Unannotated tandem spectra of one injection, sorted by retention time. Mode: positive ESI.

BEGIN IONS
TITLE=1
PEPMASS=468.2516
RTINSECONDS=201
344.173 100
468.246 95
466.235 41
345.185 30
285.164 29
211.127 16
241.163 12
465.205 12
397.037 12
138.058 10
343.368 10
343.145 10
380.197 9
422.047 8
448.827 8
112.103 8
239.977 8
243.132 8
END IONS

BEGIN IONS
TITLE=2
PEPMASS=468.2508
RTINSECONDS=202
468.248 100
344.176 85
285.162 37
466.234 25
142.126 14
283.146 13
343.168 13
86.097 13
345.180 13
199.070 11
170.934 10
269.939 10
466.297 10
323.059 10
85.032 10
176.978 10
197.109 9
267.061 9
END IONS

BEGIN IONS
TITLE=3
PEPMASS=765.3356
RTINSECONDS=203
519.195 100
520.211 36
765.335 36
763.320 24
343.166 16
642.270 16
521.214 11
344.163 11
421.225 11
333.176 10
506.423 10
669.393 10
597.708 9
211.133 9
473.202 9
480.180 9
518.162 8
548.662 8
END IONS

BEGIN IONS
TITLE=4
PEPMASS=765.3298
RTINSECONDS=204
519.196 100
765.340 57
520.202 50
763.309 20
343.165 20
164.074 15
667.605 14
693.286 11
598.867 9
641.257 9
352.325 9
644.282 9
365.039 8
497.576 8
614.263 8
313.225 8
666.425 8
208.946 8
END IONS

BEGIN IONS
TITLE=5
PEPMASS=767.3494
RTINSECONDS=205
519.195 100
767.345 35
765.324 31
520.199 22
521.230 16
343.166 12
385.174 10
641.253 10
591.327 9
613.577 9
355.300 9
591.100 9
501.183 8
728.091 8
485.485 7
433.829 7
528.341 7
496.816 7
END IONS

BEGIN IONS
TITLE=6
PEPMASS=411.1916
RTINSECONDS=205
177.054 100
411.196 90
147.046 33
145.029 29
265.152 24
235.149 21
409.223 13
291.137 12
86.095 9
381.922 9
366.180 9
279.993 9
144.983 8
178.068 8
214.014 8
337.887 8
369.008 8
387.037 8
END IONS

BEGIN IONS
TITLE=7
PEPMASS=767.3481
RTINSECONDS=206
519.199 100
343.166 53
520.198 39
765.331 39
767.358 38
764.423 16
347.231 13
164.072 12
261.066 11
536.897 11
344.169 10
301.161 9
629.022 9
439.525 9
491.028 9
548.822 9
669.027 9
487.022 8
END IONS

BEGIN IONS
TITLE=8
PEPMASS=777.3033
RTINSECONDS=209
463.190 100
464.184 30
628.698 26
601.511 16
116.974 15
438.958 13
445.126 13
453.282 13
640.585 13
703.219 13
235.114 12
477.212 12
491.402 12
515.875 11
453.543 11
749.994 11
695.071 11
465.950 10
END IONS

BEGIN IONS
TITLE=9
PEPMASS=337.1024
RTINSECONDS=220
324.137 100
318.112 63
315.136 48
169.088 44
327.105 37
306.170 32
126.081 31
137.054 31
147.046 31
279.126 30
306.682 30
321.134 30
332.010 30
219.142 29
277.139 29
315.677 29
325.144 29
325.269 29
END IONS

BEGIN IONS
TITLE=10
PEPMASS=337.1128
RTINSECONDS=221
324.147 100
79.907 40
184.932 36
246.987 32
133.035 31
241.092 29
155.041 28
126.051 27
209.023 27
260.091 27
275.047 27
315.135 27
84.083 26
277.150 26
126.989 25
299.040 25
287.007 24
335.271 24
END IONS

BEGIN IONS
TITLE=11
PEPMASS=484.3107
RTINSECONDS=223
484.307 100
197.135 10
351.187 10
191.910 9
211.128 9
261.077 9
362.110 9
353.166 8
407.151 8
299.130 8
317.159 8
358.143 8
433.668 8
474.184 8
189.063 8
189.992 8
391.142 8
217.084 7
END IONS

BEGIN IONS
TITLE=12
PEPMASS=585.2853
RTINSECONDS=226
343.165 100
344.180 9
464.213 8
462.202 7
211.129 6
463.206 6
585.281 6
390.194 5
466.226 4
END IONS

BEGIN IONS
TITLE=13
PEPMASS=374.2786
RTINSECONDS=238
355.267 100
356.268 27
374.276 16
145.103 11
213.168 10
147.116 7
313.220 6
171.117 6
201.160 6
337.253 5
261.184 4
END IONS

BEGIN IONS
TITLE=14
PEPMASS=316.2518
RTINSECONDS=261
316.249 100
149.059 50
85.029 27
105.034 13
150.061 9
259.080 6
253.121 6
261.144 6
188.112 5
230.958 5
147.121 5
228.187 5
185.037 5
197.088 5
257.270 5
183.005 4
253.075 4
261.108 4
END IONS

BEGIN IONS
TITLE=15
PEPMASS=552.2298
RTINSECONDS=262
529.215 100
413.237 43
511.205 30
395.227 27
431.248 26
530.225 26
493.192 16
512.212 13
414.235 11
396.225 7
432.246 7
449.252 7
494.195 6
201.167 6
331.163 6
531.225 6
269.107 5
552.230 5
END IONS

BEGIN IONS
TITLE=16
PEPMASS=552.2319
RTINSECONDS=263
529.215 100
413.238 41
493.193 30
530.215 29
511.201 28
431.248 25
395.229 16
414.244 12
512.208 10
531.218 9
396.232 9
494.200 6
432.252 6
411.223 5
201.162 5
END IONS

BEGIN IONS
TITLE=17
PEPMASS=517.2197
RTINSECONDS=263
142.941 100
517.219 78
321.257 12
328.123 11
512.680 10
340.265 10
357.261 10
177.061 9
383.227 9
82.073 8
173.138 8
199.123 8
309.704 8
487.558 8
362.104 8
460.667 8
497.704 8
252.145 8
END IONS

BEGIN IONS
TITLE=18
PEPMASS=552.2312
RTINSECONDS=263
529.214 100
413.239 45
511.205 35
530.216 32
431.249 30
493.199 22
395.225 17
531.217 16
414.241 15
432.252 10
512.220 8
201.168 6
429.130 6
494.199 5
513.200 5
135.117 4
449.259 4
396.232 4
END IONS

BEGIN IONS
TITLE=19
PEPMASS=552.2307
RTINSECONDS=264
529.216 100
413.239 23
511.206 23
530.220 20
493.195 10
395.227 9
531.212 8
431.251 6
512.209 5
396.231 5
432.249 5
414.241 5
494.187 4
END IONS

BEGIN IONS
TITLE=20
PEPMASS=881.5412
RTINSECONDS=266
373.276 100
355.266 61
409.297 49
391.286 17
356.269 15
357.272 12
374.280 11
801.602 9
410.299 6
802.592 6
710.198 6
403.325 5
199.149 5
337.246 5
275.202 5
161.136 4
187.109 4
358.280 4
END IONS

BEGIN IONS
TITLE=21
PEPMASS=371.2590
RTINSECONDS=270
371.262 100
355.263 12
171.119 11
348.009 9
335.239 9
245.154 8
175.107 8
206.055 7
227.189 7
237.165 7
189.130 7
250.184 7
243.943 6
353.243 6
354.265 6
369.190 6
133.105 6
357.993 6
END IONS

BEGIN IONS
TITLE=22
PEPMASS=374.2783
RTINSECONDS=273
355.265 100
356.268 27
239.181 9
374.278 9
245.155 7
213.165 6
159.118 6
199.149 6
254.205 6
337.253 5
185.134 5
145.102 5
END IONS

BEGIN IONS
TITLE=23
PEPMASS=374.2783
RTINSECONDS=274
355.266 100
356.269 24
374.277 11
239.181 9
159.117 7
337.255 6
245.154 6
254.204 6
357.272 5
213.164 5
145.102 5
227.180 4
199.148 4
END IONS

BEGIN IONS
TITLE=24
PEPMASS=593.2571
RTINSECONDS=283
303.173 100
180.103 51
343.165 40
301.165 34
591.321 34
344.160 20
493.206 18
304.172 17
164.070 16
316.858 15
195.966 14
510.093 14
532.272 14
414.256 13
395.841 12
302.128 12
136.923 12
181.100 12
END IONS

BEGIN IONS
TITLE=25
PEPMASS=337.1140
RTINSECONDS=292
294.916 100
306.169 94
187.109 78
274.981 78
313.212 75
213.117 65
115.045 61
286.090 59
279.223 57
135.000 53
190.903 49
158.031 47
332.879 47
315.673 45
156.112 39
187.017 39
291.045 39
331.225 37
END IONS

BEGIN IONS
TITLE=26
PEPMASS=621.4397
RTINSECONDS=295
540.007 100
287.945 56
245.938 42
289.944 41
558.018 38
477.991 35
393.971 33
413.977 31
247.935 30
373.970 28
475.992 27
329.959 27
243.944 25
246.923 24
457.985 24
288.934 24
269.946 23
331.959 23
END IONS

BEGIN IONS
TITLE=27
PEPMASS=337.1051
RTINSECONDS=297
337.108 100
331.213 14
335.210 6
329.182 5
242.259 5
167.143 4
182.876 4
95.088 4
200.065 4
236.945 4
207.947 4
280.022 4
313.157 4
313.924 4
333.095 3
210.005 3
125.025 3
202.165 3
END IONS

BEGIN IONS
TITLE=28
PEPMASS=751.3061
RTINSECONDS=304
437.191 100
438.199 23
439.204 15
282.945 12
129.066 12
337.103 12
495.065 10
663.714 10
705.086 10
361.996 9
704.861 9
401.034 9
419.350 9
629.364 8
179.021 8
695.839 8
660.706 7
715.960 7
END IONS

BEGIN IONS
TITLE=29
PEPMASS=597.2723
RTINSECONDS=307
597.273 100
208.066 24
297.135 14
311.138 12
298.125 10
531.077 9
189.100 9
238.018 9
299.144 9
312.141 8
227.121 7
301.113 7
93.067 7
297.097 7
356.278 7
461.189 7
428.354 7
159.015 7
END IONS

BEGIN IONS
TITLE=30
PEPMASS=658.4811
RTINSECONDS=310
117.092 100
175.135 53
233.173 22
349.272 13
190.114 13
291.219 12
118.095 12
99.082 10
493.255 10
556.021 9
637.043 8
499.014 7
291.344 7
658.474 7
373.226 7
149.015 7
614.958 7
234.176 6
END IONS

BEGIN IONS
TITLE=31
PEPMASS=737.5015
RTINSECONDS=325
737.504 100
283.021 3
331.208 3
554.109 2
548.032 2
145.102 2
212.938 2
324.979 2
584.725 2
564.840 2
178.934 2
184.076 2
314.047 2
337.201 2
640.076 2
717.206 2
685.249 2
708.513 2
END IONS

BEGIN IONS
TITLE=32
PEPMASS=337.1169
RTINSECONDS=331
316.691 100
211.138 66
311.105 62
171.080 59
209.016 57
308.902 57
335.147 55
286.095 53
331.214 53
178.935 51
187.991 51
243.150 47
153.129 45
252.064 45
315.179 45
321.100 43
135.116 42
168.872 42
END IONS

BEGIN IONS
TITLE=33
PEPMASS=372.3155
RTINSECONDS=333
372.313 100
370.301 19
85.028 19
231.988 6
251.087 6
191.186 5
100.075 5
120.084 5
258.179 5
349.402 5
324.003 5
159.021 5
166.099 5
184.068 5
214.998 5
354.205 5
144.107 5
295.239 5
END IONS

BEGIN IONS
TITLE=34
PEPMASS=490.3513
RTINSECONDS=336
490.354 100
85.028 23
430.994 11
437.183 11
442.209 10
128.065 10
322.681 10
384.652 10
204.131 9
460.215 9
410.923 9
457.270 9
118.085 9
416.302 9
145.039 8
488.327 8
131.074 7
403.663 7
END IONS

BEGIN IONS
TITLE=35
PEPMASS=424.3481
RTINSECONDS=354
424.345 100
331.213 28
375.931 16
360.178 16
96.089 13
218.914 13
406.848 12
109.097 12
381.189 12
387.340 12
365.160 11
179.176 10
294.166 10
131.051 9
355.405 9
381.856 9
85.027 8
308.095 8
END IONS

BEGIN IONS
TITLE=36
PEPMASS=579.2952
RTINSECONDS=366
301.142 100
302.150 28
75.046 9
344.139 9
444.033 9
185.094 8
298.328 7
514.929 7
302.068 7
309.027 7
367.100 7
397.362 7
485.973 7
538.251 7
238.102 7
313.218 7
488.176 6
557.057 6
END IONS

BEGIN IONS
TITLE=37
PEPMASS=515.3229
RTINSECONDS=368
515.322 100
459.253 37
104.106 20
513.330 8
513.482 6
505.854 6
164.999 5
492.823 5
307.930 5
460.256 5
497.320 5
135.120 4
146.981 4
339.102 4
175.035 4
294.883 4
273.049 4
279.151 4
END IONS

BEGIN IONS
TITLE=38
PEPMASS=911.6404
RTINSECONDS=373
911.633 100
443.191 10
767.906 9
224.195 8
271.074 8
840.274 8
175.023 7
447.364 7
736.362 7
853.185 7
545.363 7
741.985 7
895.017 7
409.878 7
488.142 7
723.096 7
375.935 7
187.110 6
END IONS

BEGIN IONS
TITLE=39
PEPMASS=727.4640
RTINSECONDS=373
727.460 100
705.020 12
717.700 10
299.146 10
642.357 10
451.101 8
318.661 7
579.322 7
570.303 7
639.517 7
500.185 7
625.797 7
128.951 6
225.127 6
689.080 6
284.201 6
303.135 6
599.615 6
END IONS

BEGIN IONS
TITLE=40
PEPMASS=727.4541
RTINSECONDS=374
727.462 100
641.367 4
725.524 4
205.074 3
595.945 3
690.182 3
144.104 3
167.045 3
121.065 2
178.058 2
221.011 2
256.042 2
274.140 2
447.076 2
542.199 2
656.405 2
690.980 2
165.093 2
END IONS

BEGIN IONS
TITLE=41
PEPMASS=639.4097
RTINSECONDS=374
639.413 100
318.198 5
173.137 5
275.242 5
226.997 4
421.224 4
447.279 4
409.002 4
475.228 4
555.322 4
269.033 4
343.007 4
399.231 4
605.980 4
228.906 4
312.919 4
326.263 4
569.230 4
END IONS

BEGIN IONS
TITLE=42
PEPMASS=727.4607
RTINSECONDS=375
727.465 100
641.361 5
287.152 3
104.108 3
712.204 3
397.076 3
184.067 3
672.399 3
723.262 3
723.510 2
260.059 2
442.524 2
472.680 2
681.872 2
379.819 2
228.130 2
200.119 2
221.137 2
END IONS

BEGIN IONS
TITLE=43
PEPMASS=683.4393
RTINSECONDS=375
683.438 100
681.436 3
200.106 3
271.154 3
364.904 3
347.174 3
402.439 3
680.134 3
512.997 2
340.238 2
604.827 2
668.689 2
243.118 2
514.434 2
517.338 2
611.863 2
126.062 2
272.985 2
END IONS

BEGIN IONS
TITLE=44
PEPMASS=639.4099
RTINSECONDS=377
639.411 100
554.312 3
171.016 3
122.062 3
205.131 3
271.142 3
516.695 3
243.093 2
139.074 2
325.027 2
405.284 2
512.340 2
553.301 2
350.775 2
161.002 2
333.874 2
354.289 2
118.099 2
END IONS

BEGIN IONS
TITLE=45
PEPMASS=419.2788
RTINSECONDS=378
419.280 100
339.227 10
334.182 6
366.081 5
334.655 5
329.222 4
357.239 4
289.167 4
199.099 3
299.275 3
357.352 3
383.023 3
223.149 3
313.199 3
155.071 3
235.070 3
307.145 3
376.091 3
END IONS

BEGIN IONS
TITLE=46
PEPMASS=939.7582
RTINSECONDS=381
639.491 100
357.235 47
640.493 42
339.223 38
375.245 25
340.228 8
358.238 8
641.493 7
345.241 7
321.209 5
376.250 5
END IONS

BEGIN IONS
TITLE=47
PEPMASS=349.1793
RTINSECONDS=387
349.179 100
215.113 13
181.976 9
185.041 9
180.953 9
144.081 8
140.068 8
319.175 8
337.022 8
176.961 8
111.119 7
208.079 7
346.122 7
161.004 7
124.990 6
247.986 6
307.226 6
164.154 6
END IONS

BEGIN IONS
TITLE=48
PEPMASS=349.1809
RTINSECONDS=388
349.177 100
237.162 13
333.295 12
253.948 12
347.270 10
294.211 9
300.913 9
124.999 8
139.150 8
225.143 8
289.972 8
113.134 7
226.126 7
329.159 7
244.017 7
332.971 7
136.933 5
327.916 5
END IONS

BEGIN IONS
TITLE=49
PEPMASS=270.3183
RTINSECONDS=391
270.318 100
217.201 10
229.125 9
93.065 7
156.036 7
194.862 7
141.994 6
263.090 6
113.057 6
137.133 6
187.032 6
113.954 5
208.166 5
END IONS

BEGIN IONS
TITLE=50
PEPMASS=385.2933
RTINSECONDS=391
385.297 100
103.034 10
337.212 9
95.087 8
162.926 8
365.178 8
365.317 8
341.206 8
125.096 7
173.134 7
277.113 7
345.189 7
373.232 7
227.108 6
355.202 6
383.271 6
207.028 6
235.137 6
END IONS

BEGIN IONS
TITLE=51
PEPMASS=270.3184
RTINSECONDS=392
270.319 100
85.101 10
156.066 9
209.121 6
204.020 6
213.145 5
99.043 5
83.066 5
137.116 5
162.112 4
201.060 4
212.968 4
261.008 3
END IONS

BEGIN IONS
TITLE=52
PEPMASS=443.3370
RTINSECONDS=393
443.339 100
441.381 9
165.098 8
441.175 7
320.895 7
429.500 7
88.055 6
404.974 6
106.048 6
174.937 6
411.938 6
93.070 6
194.910 5
281.043 5
216.750 5
175.136 5
252.140 5
396.289 4
END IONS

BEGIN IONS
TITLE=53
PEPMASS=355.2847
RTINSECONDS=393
355.280 100
331.304 26
338.337 14
195.120 11
113.082 10
265.877 10
136.933 9
333.301 9
213.170 9
261.221 9
346.996 9
316.103 9
111.123 8
209.001 8
228.910 7
321.982 7
332.283 7
337.209 7
END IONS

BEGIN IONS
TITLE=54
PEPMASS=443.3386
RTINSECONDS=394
443.337 100
118.004 11
150.058 8
78.052 8
441.383 8
126.030 7
432.314 6
184.061 6
362.889 6
115.088 5
119.084 5
263.094 5
303.027 5
377.119 5
160.944 5
387.326 5
80.947 5
165.099 5
END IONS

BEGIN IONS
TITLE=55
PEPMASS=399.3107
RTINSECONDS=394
399.312 100
85.029 15
189.005 9
345.685 8
339.223 8
103.021 6
212.912 6
379.712 6
391.228 5
126.972 5
292.032 5
85.107 5
383.340 5
153.123 5
256.898 4
301.267 4
365.940 4
167.003 4
END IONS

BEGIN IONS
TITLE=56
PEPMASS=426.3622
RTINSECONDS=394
426.358 100
85.028 47
337.220 13
270.091 12
373.259 12
424.360 9
391.209 8
170.126 8
133.088 7
280.258 7
400.479 7
408.317 7
410.441 7
418.357 7
191.057 6
394.333 6
154.071 6
186.926 6
END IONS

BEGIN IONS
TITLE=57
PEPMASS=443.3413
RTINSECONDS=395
443.337 100
165.095 5
207.142 4
343.028 4
344.126 4
352.128 4
110.074 4
155.073 4
236.928 4
248.946 3
319.156 3
85.085 3
314.205 3
193.174 3
381.284 3
392.142 3
137.102 3
362.099 3
END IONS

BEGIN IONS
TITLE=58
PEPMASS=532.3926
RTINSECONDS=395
532.392 100
425.696 14
339.079 13
529.360 12
489.326 11
104.108 11
196.012 11
440.928 10
137.065 9
368.075 9
239.181 9
338.033 9
297.061 9
104.053 8
176.936 8
180.054 8
202.109 8
450.206 8
END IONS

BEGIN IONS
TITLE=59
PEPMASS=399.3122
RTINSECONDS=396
399.314 100
85.027 51
397.349 16
357.002 11
267.226 10
232.114 10
261.236 10
171.122 10
350.689 8
299.136 8
385.882 8
283.976 8
385.101 8
229.925 7
303.056 7
332.942 7
375.210 7
176.938 7
END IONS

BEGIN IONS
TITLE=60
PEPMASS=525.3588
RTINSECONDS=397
525.357 100
341.311 20
407.193 13
522.360 12
398.448 12
465.567 12
88.040 11
341.158 11
111.110 11
521.814 11
421.270 10
133.088 10
341.253 10
173.027 9
184.080 9
508.307 9
95.086 9
427.151 9
END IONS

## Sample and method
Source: Homo sapiens
Instrument: impact
Study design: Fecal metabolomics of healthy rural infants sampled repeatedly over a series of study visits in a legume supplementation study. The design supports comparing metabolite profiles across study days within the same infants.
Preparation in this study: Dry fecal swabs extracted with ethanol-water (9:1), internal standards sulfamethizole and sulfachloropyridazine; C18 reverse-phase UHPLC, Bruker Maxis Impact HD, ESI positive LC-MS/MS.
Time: day 0
Material: feces
Method: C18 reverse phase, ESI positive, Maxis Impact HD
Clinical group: healthy
Extract: ethanol-water (9:1)
Title: Malawi Legume Study
Repository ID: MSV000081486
